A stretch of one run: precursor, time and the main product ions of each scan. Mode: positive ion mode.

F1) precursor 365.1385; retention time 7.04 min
# ProductMz|rel. int.
365.135|100
265.108|17
166.095|16
305.109|15
120.988|13
349.311|12
363.240|12
342.171|12
204.138|10
329.178|8
336.176|7
304.949|7
338.150|7
319.150|5
151.093|5

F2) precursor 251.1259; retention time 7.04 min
# ProductMz|rel. int.
191.005|100

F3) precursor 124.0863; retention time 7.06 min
# ProductMz|rel. int.
124.088|100
123.086|23

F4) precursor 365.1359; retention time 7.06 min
# ProductMz|rel. int.
365.135|100
363.228|21
281.179|9
363.174|8
106.063|8
306.243|7
253.101|7
337.164|7
265.083|5

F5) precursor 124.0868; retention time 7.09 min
# ProductMz|rel. int.
124.089|100
95.086|14

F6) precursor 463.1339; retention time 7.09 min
# ProductMz|rel. int.
223.064|100
299.066|90
266.995|44
297.086|43
363.286|43
143.104|30
359.013|29
225.068|27
284.898|25
389.331|23
137.093|22
172.091|22
300.065|21
433.172|21
83.024|21
371.099|20
461.306|18
398.209|17
403.317|16
373.097|16
428.310|15
207.028|14

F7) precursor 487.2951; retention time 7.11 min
# ProductMz|rel. int.
487.302|100
431.235|86
375.170|85
485.112|59
319.113|46
263.047|40
376.172|38
432.235|27
264.049|11
281.053|9
337.100|9
320.123|9
485.254|9
377.188|8
225.070|7
394.184|7
433.248|6
320.104|5
484.354|3

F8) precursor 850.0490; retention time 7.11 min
# ProductMz|rel. int.
807.994|100
850.041|31
808.992|30
675.981|12
543.962|10
805.552|10
248.917|9
563.961|9
229.922|8
810.007|7
822.026|6
215.968|6
355.028|6
216.115|5
481.013|5
517.277|5
300.931|5
657.115|5
365.129|5
515.230|4
656.008|4
567.405|4

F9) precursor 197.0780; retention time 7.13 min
# ProductMz|rel. int.
197.078|100
80.944|16
119.048|6

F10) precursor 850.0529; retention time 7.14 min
# ProductMz|rel. int.
807.983|100
850.042|82
675.986|37
809.019|25
563.967|22
365.141|21
489.122|18
808.958|18
359.939|17
189.958|17
264.127|16
655.979|15
437.041|15
227.934|15
677.017|15
583.954|14
461.991|14
409.198|13
412.918|13
342.919|12
429.943|12
533.260|12

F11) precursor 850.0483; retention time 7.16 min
# ProductMz|rel. int.
807.999|100
850.042|30
809.010|19
677.021|11
337.122|10
583.989|10
563.972|9
655.980|8
451.949|7
803.006|7
397.066|7
335.219|7
544.752|6
391.935|6
216.948|6
555.313|6
677.970|6
302.927|6
678.964|6
236.958|5
701.485|5
676.014|5

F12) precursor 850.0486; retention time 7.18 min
# ProductMz|rel. int.
808.003|100
809.022|22
635.953|12
391.930|11
846.574|11
175.985|11
147.081|10
377.198|10
739.454|10
549.344|9
847.563|9
411.940|9
203.134|9
792.761|9
431.958|8
543.975|8
702.522|8
633.325|8
299.953|7
541.959|7
236.958|7
319.930|7

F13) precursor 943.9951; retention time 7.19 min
# ProductMz|rel. int.
943.991|100
760.895|18
251.120|15
454.684|15
283.167|13
901.210|12
324.897|11
590.903|10
669.054|10
941.647|10
627.913|9
687.932|8
939.478|8
890.917|6
929.514|6
500.949|5

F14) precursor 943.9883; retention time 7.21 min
# ProductMz|rel. int.
943.988|100
354.211|17
423.226|15
184.079|14
379.997|13
610.907|12
307.155|10
927.160|9
501.129|9
678.305|9
397.147|8
506.977|8
738.271|7
677.492|5

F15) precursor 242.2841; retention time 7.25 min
# ProductMz|rel. int.
242.285|100
240.261|13

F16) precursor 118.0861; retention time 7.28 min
# ProductMz|rel. int.
118.088|100
118.051|11
116.973|7

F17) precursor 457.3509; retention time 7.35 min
# ProductMz|rel. int.
101.071|100
197.116|94
280.165|90
440.127|85
83.023|73
137.057|67
231.143|64
291.160|62
455.197|62
421.125|61
319.152|52
415.347|48
311.184|36
452.684|27

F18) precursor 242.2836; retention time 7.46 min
# ProductMz|rel. int.
242.284|100
99.081|7

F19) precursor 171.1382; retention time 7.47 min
# ProductMz|rel. int.
171.139|100
111.082|9
153.107|3

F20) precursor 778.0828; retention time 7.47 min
# ProductMz|rel. int.
693.988|100
736.055|62
409.944|47
778.086|41
429.945|40
195.963|31
247.093|29
614.915|29
497.005|27
561.977|24
449.961|23
483.246|23
246.846|23
425.292|21
343.927|20
151.112|20
497.862|20
412.889|19
81.033|18
574.055|18
426.294|17
662.923|17

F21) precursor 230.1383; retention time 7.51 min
# ProductMz|rel. int.
230.142|100
123.113|27

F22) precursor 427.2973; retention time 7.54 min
# ProductMz|rel. int.
184.070|100
425.281|94
425.204|80
269.080|61
195.100|57
277.134|56
311.149|56
263.847|55
183.063|53
325.131|52
253.108|49
380.220|49
337.323|46
82.943|43
130.938|40
299.191|40
123.040|37
425.251|35
201.087|34
325.801|34
348.116|32
372.167|30

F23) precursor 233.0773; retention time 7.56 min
# ProductMz|rel. int.
168.044|100
167.948|54
173.077|47
113.027|42

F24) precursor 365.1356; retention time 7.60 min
# ProductMz|rel. int.
365.134|100
295.158|6
269.931|5
326.025|5
252.124|5
265.140|5
325.268|4
158.957|4
249.141|4
363.125|3
363.281|3
363.217|3
237.115|2
347.314|2
251.087|2
325.186|1
361.856|1

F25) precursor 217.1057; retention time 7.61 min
# ProductMz|rel. int.
133.933|100
139.069|38
210.092|17

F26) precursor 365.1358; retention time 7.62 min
# ProductMz|rel. int.
365.140|100
305.254|11
363.194|10
213.185|8
349.246|7
363.246|7
173.019|6
279.157|6
243.096|5
197.079|4
262.203|4
363.283|4
318.196|3

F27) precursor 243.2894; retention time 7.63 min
# ProductMz|rel. int.
85.102|100
163.149|66
180.019|57
226.178|51
207.139|48
198.184|39
185.070|34
95.083|28

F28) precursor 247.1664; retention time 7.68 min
# ProductMz|rel. int.
124.088|100
247.170|82
189.111|22
112.051|6

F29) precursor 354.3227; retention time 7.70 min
# ProductMz|rel. int.
331.303|100
354.320|73
313.292|38
332.304|28
123.040|26
349.319|18
95.018|17
149.081|17
117.069|16
293.271|16
109.108|16
217.080|15
308.984|15
314.303|14
198.186|12
352.170|12
125.022|11
242.204|11
331.357|11
329.287|11
352.217|11
352.346|10

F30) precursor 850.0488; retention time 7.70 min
# ProductMz|rel. int.
808.005|100
850.046|37
693.991|9
255.943|8
809.032|7
695.982|7
451.949|6
335.185|6
358.350|6
250.909|6
847.563|6
233.982|6
327.173|5
523.102|5
543.965|5
583.973|5
348.969|5
357.945|5
468.206|5
342.934|4
300.288|4
337.120|4

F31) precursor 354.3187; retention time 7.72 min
# ProductMz|rel. int.
354.317|100
331.306|48
332.306|16
349.315|14
313.291|14
123.043|13
131.089|13
235.131|13
101.044|12
296.140|11
296.292|10
279.160|10
197.079|9
315.293|9
293.164|9
265.151|7
230.140|7
95.011|7
268.118|7
314.298|7
99.060|6
219.086|5

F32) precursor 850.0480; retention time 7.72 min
# ProductMz|rel. int.
808.000|100
850.056|44
808.999|25
675.983|17
563.988|12
523.968|10
201.086|8
279.004|7
157.024|7
411.978|7
234.963|6
765.971|6
505.430|6
359.953|6
471.964|6
787.433|6
656.975|6
221.081|6
678.975|5
256.962|5
388.976|5
337.159|5

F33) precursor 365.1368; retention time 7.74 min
# ProductMz|rel. int.
365.135|100
329.064|10
101.059|10
193.080|10
149.023|10
363.309|8
363.285|7
213.011|7
211.089|5
363.182|4

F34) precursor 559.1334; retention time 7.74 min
# ProductMz|rel. int.
559.133|100
374.104|17
267.992|17
433.290|14
255.940|13
267.011|13
371.088|13
373.103|13
303.122|13
321.228|12
497.308|12
267.168|11
181.115|11
224.065|11
374.966|11
375.081|11
557.486|10
313.264|9
520.255|9
473.270|8
446.362|8
361.215|7

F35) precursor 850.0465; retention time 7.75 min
# ProductMz|rel. int.
808.001|100
850.056|38
809.007|17
203.135|13
543.955|12
765.962|10
505.310|10
563.985|9
420.306|9
409.142|9
326.838|9
317.091|7
317.944|7
431.947|7
471.954|7
389.979|7
495.954|7
810.006|7
460.249|7
246.921|7
619.006|7
461.999|6

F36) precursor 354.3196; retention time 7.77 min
# ProductMz|rel. int.
354.317|100
332.308|48
331.301|27
165.053|25
97.105|22
335.277|20
205.198|20
313.296|18
268.979|16
317.136|16
197.079|15
230.147|15
235.132|13
266.100|12
349.320|12
337.299|9
218.915|9
339.230|9
265.133|4

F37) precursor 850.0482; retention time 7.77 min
# ProductMz|rel. int.
808.005|100
850.052|26
543.967|11
210.916|10
283.002|10
407.330|10
809.001|9
541.257|9
337.114|9
604.266|9
765.963|9
676.000|8
459.241|8
534.041|8
189.111|8
329.158|8
655.955|7
413.182|7
451.940|7
248.912|7
610.891|6
371.960|6

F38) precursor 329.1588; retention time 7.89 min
# ProductMz|rel. int.
256.123|100
327.243|94
181.086|87
255.113|85
213.077|73
237.107|73
97.095|72
153.072|68
183.066|65
145.958|62
138.067|61
272.150|61
80.951|60
270.269|59
261.217|52
215.934|45
291.192|45
293.183|40
135.077|39
283.188|38
311.290|38
261.277|16

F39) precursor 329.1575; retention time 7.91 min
# ProductMz|rel. int.
329.156|100
166.058|20
133.104|19
290.074|19
165.111|17
207.124|16
243.134|16
327.186|14
307.217|10
287.303|10
232.211|5

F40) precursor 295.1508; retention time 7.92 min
# ProductMz|rel. int.
256.262|100
181.125|19
241.187|19
293.218|17
261.257|16
179.072|15
215.087|15
177.088|14
277.225|11
256.206|11
235.141|10
189.017|10

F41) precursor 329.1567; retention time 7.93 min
# ProductMz|rel. int.
329.159|100
97.102|28
327.204|24
327.241|21
313.224|20
327.269|20
311.278|19
292.196|16
327.137|16
272.790|13
327.170|5

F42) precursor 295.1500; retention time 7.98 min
# ProductMz|rel. int.
256.264|100
295.152|27
237.108|11
293.138|8
249.141|6
153.098|6
235.128|6
181.087|6
139.080|4

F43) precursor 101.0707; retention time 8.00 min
# ProductMz|rel. int.
101.071|100
100.511|31
100.114|25
100.067|20

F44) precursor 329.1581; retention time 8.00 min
# ProductMz|rel. int.
329.154|100
271.151|16
255.123|15
182.045|13
271.119|13
137.061|11
305.858|10
248.205|9
269.140|9
283.140|8
313.275|8
193.005|7
327.104|7
194.152|5

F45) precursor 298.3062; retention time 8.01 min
# ProductMz|rel. int.
256.262|100
257.269|26
298.308|18
184.890|4
258.261|3
242.950|3
238.246|3
199.030|2

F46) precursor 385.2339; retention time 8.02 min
# ProductMz|rel. int.
383.180|100
339.346|91
383.213|80
318.946|65
252.062|57
107.970|55
183.057|53
268.122|51
97.026|46
151.035|46
350.372|46
351.241|41
338.343|38
303.993|35
353.146|33
383.271|33

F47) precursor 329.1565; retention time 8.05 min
# ProductMz|rel. int.
329.158|100
307.190|29
327.202|26
327.266|25
247.168|23
293.206|23
205.089|18
187.116|17
194.087|15
267.113|5

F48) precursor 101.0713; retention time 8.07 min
# ProductMz|rel. int.
101.071|100
100.115|27
100.076|27

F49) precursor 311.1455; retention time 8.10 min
# ProductMz|rel. int.
311.141|100
309.170|50
211.169|41
183.060|39
309.132|39
239.140|27
238.109|26
270.271|26
191.145|21
271.281|20
123.036|15
251.158|11

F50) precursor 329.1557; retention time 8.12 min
# ProductMz|rel. int.
327.242|100
207.120|69
135.080|62
267.159|59
250.260|57
299.249|53
273.048|48
327.144|46
137.060|45
171.100|45
327.035|45
311.237|39
225.125|37
253.151|36
255.124|36
271.293|33
239.224|19

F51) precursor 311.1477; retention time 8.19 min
# ProductMz|rel. int.
270.283|100
309.134|72
309.249|59
309.315|39
210.122|38
238.121|38
154.870|32
295.157|32
271.268|32
97.064|31
309.160|31
149.098|26
171.060|26
193.080|21
251.084|15
271.297|8

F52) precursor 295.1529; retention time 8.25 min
# ProductMz|rel. int.
295.149|100
171.122|55
109.104|49
237.113|49
235.130|47
259.140|44
277.204|40
91.057|40
119.085|40
219.106|37
293.172|33
175.076|32
181.078|30
249.224|30
237.211|26
293.130|25
221.881|9

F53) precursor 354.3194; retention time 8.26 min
# ProductMz|rel. int.
354.318|100
331.303|56
95.022|20
133.051|19
129.073|17
140.051|17
313.293|16
279.126|15
238.084|14
176.115|13
127.095|13
352.221|13
333.293|12
352.317|12
99.058|12
229.145|12
352.152|12
268.133|12
335.328|12
211.100|11
258.039|10
315.288|9

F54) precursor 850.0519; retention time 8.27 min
# ProductMz|rel. int.
807.993|100
850.046|29
809.010|12
563.959|11
339.930|9
319.936|8
197.075|7
431.948|7
349.252|7
218.128|6
543.966|6
266.001|6
234.963|5
299.921|5
407.347|5
357.940|5
806.559|5
675.963|5
845.288|5
230.923|5
115.074|5
487.405|5

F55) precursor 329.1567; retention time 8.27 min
# ProductMz|rel. int.
329.159|100
161.098|14
327.220|14
154.097|13
327.256|12
151.949|11
229.106|11
143.103|11
250.147|10
263.892|10
95.046|10
95.086|8
283.879|7
327.138|4
190.965|3
195.099|2

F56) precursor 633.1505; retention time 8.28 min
# ProductMz|rel. int.
633.159|100
224.068|20
371.090|17
288.012|17
631.326|16
131.069|14
371.126|13
233.046|12
253.105|12
337.104|11
365.207|10
437.341|10
631.410|9
385.040|9
225.126|9
301.054|9
611.012|9
195.129|9
418.984|9
631.544|9
431.091|8
226.062|8

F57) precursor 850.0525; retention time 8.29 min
# ProductMz|rel. int.
808.008|100
809.008|46
850.052|43
675.990|23
227.928|15
287.994|14
245.936|13
251.913|12
583.977|12
306.003|11
322.936|11
469.357|11
561.981|11
563.986|11
376.309|10
299.924|10
463.266|10
389.913|10
203.132|10
543.962|10
353.281|9
433.211|9

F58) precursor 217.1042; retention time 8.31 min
# ProductMz|rel. int.
176.012|100
207.014|70
177.087|68

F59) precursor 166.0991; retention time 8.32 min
# ProductMz|rel. int.
166.097|100
125.085|26
124.085|13
148.089|13

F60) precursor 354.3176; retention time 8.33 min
# ProductMz|rel. int.
331.300|100
354.316|55
113.077|15
245.130|12
117.073|12
173.050|11
315.291|10
352.223|10
325.124|9
194.077|9
97.049|9
271.243|9
155.124|8
163.117|7
96.012|7
131.087|7
334.212|7
147.082|5
332.305|5
318.164|4
333.313|4
313.279|3

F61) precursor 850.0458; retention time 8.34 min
# ProductMz|rel. int.
808.003|100
850.047|59
675.982|18
809.056|11
99.042|10
808.996|10
676.967|9
545.011|9
847.443|9
317.213|8
327.226|8
435.196|8
292.922|8
295.119|8
552.001|8
287.998|7
455.316|7
523.941|7
564.979|7
751.305|7
483.004|7
848.216|6

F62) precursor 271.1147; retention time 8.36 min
# ProductMz|rel. int.
229.223|100
121.069|96
124.046|87
133.108|77
269.141|76
170.055|62
230.045|56
269.251|54
97.103|52
223.209|45
269.214|40

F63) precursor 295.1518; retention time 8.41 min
# ProductMz|rel. int.
237.114|100
293.283|96
277.204|77
159.066|57
250.962|54
159.116|45

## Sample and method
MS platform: maXis
Run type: blank
Dataset: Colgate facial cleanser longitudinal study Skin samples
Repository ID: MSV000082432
